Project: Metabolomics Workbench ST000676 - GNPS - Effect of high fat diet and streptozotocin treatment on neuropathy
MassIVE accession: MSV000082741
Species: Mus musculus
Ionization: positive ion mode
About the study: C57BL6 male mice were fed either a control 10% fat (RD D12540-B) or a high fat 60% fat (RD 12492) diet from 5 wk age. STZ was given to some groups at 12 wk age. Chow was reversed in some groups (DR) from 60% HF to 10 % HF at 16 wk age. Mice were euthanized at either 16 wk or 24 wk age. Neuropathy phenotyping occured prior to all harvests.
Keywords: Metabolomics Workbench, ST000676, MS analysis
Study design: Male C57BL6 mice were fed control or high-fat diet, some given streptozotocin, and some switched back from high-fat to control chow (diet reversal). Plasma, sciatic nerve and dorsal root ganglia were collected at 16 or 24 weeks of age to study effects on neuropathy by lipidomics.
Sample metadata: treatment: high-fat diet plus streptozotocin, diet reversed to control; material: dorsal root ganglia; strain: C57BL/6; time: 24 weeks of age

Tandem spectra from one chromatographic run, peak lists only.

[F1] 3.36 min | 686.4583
strong (>30%): 279.159 391.285
medium (5-30%): 149.023 167.033 205.085 296.330 408.310 686.461
weak (<5%): 113.132 270.318 296.293

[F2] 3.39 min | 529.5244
strong (>30%): 256.263 529.529
medium (5-30%): 409.193
weak (<5%): 59.061 271.320 349.246 469.267

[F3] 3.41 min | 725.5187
strong (>30%): 725.520
medium (5-30%): 335.124 413.261 474.419 529.973 717.023
weak (<5%): 89.062 133.085 177.110 270.309 270.320 363.310 382.268 385.366 392.286 413.298 440.898 441.295 447.311 473.931 529.993 530.478 530.511 621.265 665.157 665.543 708.488 723.204

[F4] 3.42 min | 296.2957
strong (>30%): 149.023
medium (5-30%): 205.085 279.158 296.294
weak (<5%): 121.028

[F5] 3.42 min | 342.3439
strong (>30%): 301.140
medium (5-30%): 59.063 284.295 324.322 324.361 342.340
weak (<5%): 282.306 282.318 300.327 325.309

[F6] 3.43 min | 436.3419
strong (>30%): 391.284 436.345
medium (5-30%): 149.024 167.035 279.160 377.126 419.378
weak (<5%): 57.073 113.130 149.061 174.101 188.114 217.051 261.043 261.152 270.309 376.284 401.308 418.351 419.313

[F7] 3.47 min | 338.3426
strong (>30%): 59.063 60.085 338.338
medium (5-30%): 60.066 110.060 149.024 201.053 205.089 256.259 279.162 280.089 296.179 310.315 320.297 320.315 321.270 321.320
weak (<5%): 84.079 88.112 101.062 127.082 195.109 255.042 268.300 279.107 279.141 303.201 321.204

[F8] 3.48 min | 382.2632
strong (>30%): 324.326 354.372 382.262
medium (5-30%): 59.063 98.976 102.127 103.130 135.083 294.272 308.295 322.238 322.252 323.222 333.282 347.334 364.317 364.349 364.372 365.308 365.349
weak (<5%): 109.104 149.097 189.122 243.172 322.307 340.193 340.343 365.279

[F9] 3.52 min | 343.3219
strong (>30%): 284.295 298.312 302.144
medium (5-30%): 163.076 301.146 325.366
weak (<5%): 59.064 83.085 88.113 135.080 149.062 284.163 285.307 302.073 326.160 326.322 327.086

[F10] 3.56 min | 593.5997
strong (>30%): 284.294 296.330 310.309 584.928 593.600
medium (5-30%): 89.060 133.085 177.111 221.140 265.164 284.329 293.281 298.309 341.344 353.218 385.366 450.271 458.785 576.431 585.426 591.364
weak (<5%): 155.099 199.124 243.154 275.272 309.190 355.793 397.242

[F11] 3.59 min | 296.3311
strong (>30%): 149.023 296.331
medium (5-30%): 205.085 279.158
weak (<5%): 83.086 97.100 121.029

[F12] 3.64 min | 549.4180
strong (>30%): 540.903 549.417
medium (5-30%): 133.085 177.110 270.314 271.319 317.108 489.257
weak (<5%): 57.074 71.090 85.100 89.062 221.139 312.373 341.333 353.219 385.383 399.825 406.243 406.267 414.765 415.270 490.249 490.282 503.282 513.205 532.385 541.406

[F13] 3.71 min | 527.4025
strong (>30%): 518.890 527.403
medium (5-30%): 133.086
weak (<5%): 71.062 89.061 177.112 199.126 221.138 243.149 265.163 309.188 341.343 353.224 384.236 385.370 392.750 467.231 503.307 510.377 519.395 525.725

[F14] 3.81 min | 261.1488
strong (>30%): 98.975 140.002 141.005 158.994
medium (5-30%): 99.979 107.049 123.081 135.080 159.999 160.041 225.150 226.143 226.185

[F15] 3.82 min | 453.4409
strong (>30%): 453.446
medium (5-30%): 59.062 88.116 364.318 413.270 413.287 435.435 436.364
weak (<5%): 117.100 118.088 118.120 149.130 182.045 235.053 393.142

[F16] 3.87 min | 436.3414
strong (>30%): 149.023 391.284 436.346
medium (5-30%): 167.036 377.127
weak (<5%): 57.072 59.062 113.134 195.128 249.209 261.038 261.159 278.208 279.156 279.171 377.142 378.130 391.317 401.309 419.369

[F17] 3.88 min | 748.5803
strong (>30%): 413.268 748.583
medium (5-30%): 358.294 358.311
weak (<5%): 184.068 301.138 633.570

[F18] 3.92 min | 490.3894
strong (>30%): 100.112 490.384
medium (5-30%): 361.197 473.290
weak (<5%): 59.065 87.048 88.111 121.107 167.995 173.134 204.980 205.980 305.133 317.102 318.105 327.291 332.293 361.172 391.277 455.352 473.251 473.332

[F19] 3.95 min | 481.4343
strong (>30%): 481.434
medium (5-30%): 88.115 340.290 425.373 446.372 459.337 463.260 464.351
weak (<5%): 58.068 59.062 89.117 90.972 140.136 140.149 168.000 168.991 169.006 369.304 394.371 413.260 413.272 421.182 421.210 445.232 446.410 463.398 463.485 479.926

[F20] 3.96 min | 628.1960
strong (>30%): 355.071 371.100 628.197
medium (5-30%): 207.032 223.064 238.147 267.000 281.054 297.088 341.019 355.206 429.094 445.119 453.350 593.158
weak (<5%): 149.043 241.065 301.146 350.346 383.243 443.694 503.838 529.348 568.042 577.116 611.160 611.195 611.484

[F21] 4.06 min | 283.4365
strong (>30%): 114.962 140.067 152.031 171.023 196.155 200.086 219.072
medium (5-30%): 57.075 111.116 121.025 137.096 149.135 153.033 223.004 223.106 241.145 251.201 255.223 265.177 265.273
weak (<5%): 71.086

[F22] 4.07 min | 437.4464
strong (>30%): 437.446
medium (5-30%): 140.144 324.327 377.128
weak (<5%): 58.068 88.111 149.018 149.034 150.027 217.051 235.065 246.992 255.290 261.044 284.330 284.352 350.338 364.360 377.160 377.200 377.284 377.316 380.014 392.278 395.147 396.288 419.363 420.355

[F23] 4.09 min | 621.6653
strong (>30%): 284.332 338.342
medium (5-30%): 621.669
weak (<5%): 285.334

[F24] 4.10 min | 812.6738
strong (>30%): 284.332 812.672
medium (5-30%): 627.531
weak (<5%): 529.334 529.359 605.559 810.055

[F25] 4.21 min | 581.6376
strong (>30%): 184.073 284.331 563.426
medium (5-30%): 104.108 185.077 398.377
weak (<5%): 579.582

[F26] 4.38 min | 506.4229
strong (>30%): 506.426
medium (5-30%): 88.114 284.318 377.177 377.192 410.292 433.251 489.293 489.317
weak (<5%): 116.033 116.142 149.018 157.117 165.088 200.925 208.072 265.051 265.075 279.156 311.296 321.120 384.009 433.282 471.228 488.399 488.519 489.351

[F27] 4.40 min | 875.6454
strong (>30%): 690.648 875.658
medium (5-30%): 689.638 689.666
weak (<5%): 689.619

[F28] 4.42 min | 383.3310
strong (>30%): 301.142 383.330
medium (5-30%): 348.326 366.340
weak (<5%): 59.062 81.070 95.092 110.059 247.236 320.338 338.338 341.195 365.401

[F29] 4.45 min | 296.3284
strong (>30%): 149.023
medium (5-30%): 205.085 279.159 296.331
weak (<5%): 121.029

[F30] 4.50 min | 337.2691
strong (>30%): 59.063 303.304 321.314
medium (5-30%): 135.114 137.131 149.127 177.161 254.146 295.173 337.273
weak (<5%): 100.116 151.143 163.143 207.211 208.148 320.288

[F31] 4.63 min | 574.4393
strong (>30%): 102.128 574.437
medium (5-30%): 473.318
weak (<5%): 60.084 101.107 149.023 205.087 279.160 296.333 305.126 361.192 417.260 572.613

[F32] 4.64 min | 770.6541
strong (>30%): 298.346 770.654
medium (5-30%): 297.336 361.190 417.253 473.316 474.324 475.324
weak (<5%): 296.331 363.183 490.340 491.341 491.355 492.350 492.374 655.562

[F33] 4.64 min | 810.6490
strong (>30%): 417.256 473.319 810.651
medium (5-30%): 338.380 361.194
weak (<5%): 305.133

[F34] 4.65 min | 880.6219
strong (>30%): 473.319 695.504
medium (5-30%): 490.346
weak (<5%): 361.197 417.257

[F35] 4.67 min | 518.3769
strong (>30%): 361.193 417.258 473.317 518.378
medium (5-30%): 305.130 360.320
weak (<5%): 180.980 249.066 381.301 441.328 483.384 501.338

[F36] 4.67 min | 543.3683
strong (>30%): 543.375
medium (5-30%): 71.062 508.338
weak (<5%): 153.062 196.977 456.435

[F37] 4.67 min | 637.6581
strong (>30%): 326.343 621.311
medium (5-30%): 312.326 326.292 326.381 509.184 565.243 620.472 620.503 637.660
weak (<5%): 223.048 309.264 352.259 453.120 509.211 602.468 620.526

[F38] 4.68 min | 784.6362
strong (>30%): 417.255 473.316 784.636
medium (5-30%): 361.195
weak (<5%): 305.128 595.465

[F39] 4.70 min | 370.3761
strong (>30%): 59.063 370.380
medium (5-30%): 282.313 312.328 352.366 353.345
weak (<5%): 60.046 177.157 201.957 227.125 296.332 298.309 335.329 352.347 352.386 352.402 353.242 353.260

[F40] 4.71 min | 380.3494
strong (>30%): 102.128 348.326
medium (5-30%): 110.060 149.020 270.317 279.155 363.301
weak (<5%): 60.083 111.043 251.044 284.300 320.326 322.365 338.955 362.348

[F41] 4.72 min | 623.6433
strong (>30%): 312.325 510.192 511.195 567.261
medium (5-30%): 223.051 270.309 271.212 273.216 279.119 280.119 284.334 336.181 398.074 454.129 455.124 455.143 509.183 511.233 566.251 588.469 623.637
weak (<5%): 224.059 225.055 270.322 286.163 335.170 337.181 340.351

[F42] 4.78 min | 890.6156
strong (>30%): 270.314 890.619
weak (<5%): 718.483

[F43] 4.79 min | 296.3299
strong (>30%): 149.024
medium (5-30%): 205.087 279.159 296.331
weak (<5%): 121.029

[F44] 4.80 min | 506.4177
strong (>30%): 88.113 506.421
medium (5-30%): 377.208 433.247 489.300 489.338
weak (<5%): 116.106 116.147 127.107 321.115 377.181 433.264 453.198 488.444

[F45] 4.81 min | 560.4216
strong (>30%): 560.419
medium (5-30%): 88.113 502.429
weak (<5%): 149.058 270.309 282.312 338.348 442.355 442.377 456.395 484.417 502.473 542.473 558.649

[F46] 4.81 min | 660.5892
strong (>30%): 270.315
medium (5-30%): 184.074 660.590

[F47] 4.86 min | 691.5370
strong (>30%): 413.266 691.535
medium (5-30%): 184.074 301.141

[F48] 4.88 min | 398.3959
strong (>30%): 280.301 282.316 338.343 342.339
medium (5-30%): 114.090 296.331 298.310 338.248 356.353 363.341 363.366 366.373 380.381 381.348 381.374
weak (<5%): 70.068 71.051 268.295 300.328 312.332 324.312

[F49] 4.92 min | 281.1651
strong (>30%): 149.023 150.026 151.028
medium (5-30%): 206.088 207.090 281.165
weak (<5%): 121.029 122.032 123.033 127.088 205.086

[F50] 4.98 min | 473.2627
strong (>30%): 361.191 413.265 417.257 473.270
medium (5-30%): 59.063 249.065 305.129 438.363
weak (<5%): 301.135 438.412 456.414

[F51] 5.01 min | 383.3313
strong (>30%): 383.330
medium (5-30%): 301.141
weak (<5%): 81.074 88.117 93.074 135.118 243.167 246.234 247.238 282.321 338.342 338.994 365.335 366.383
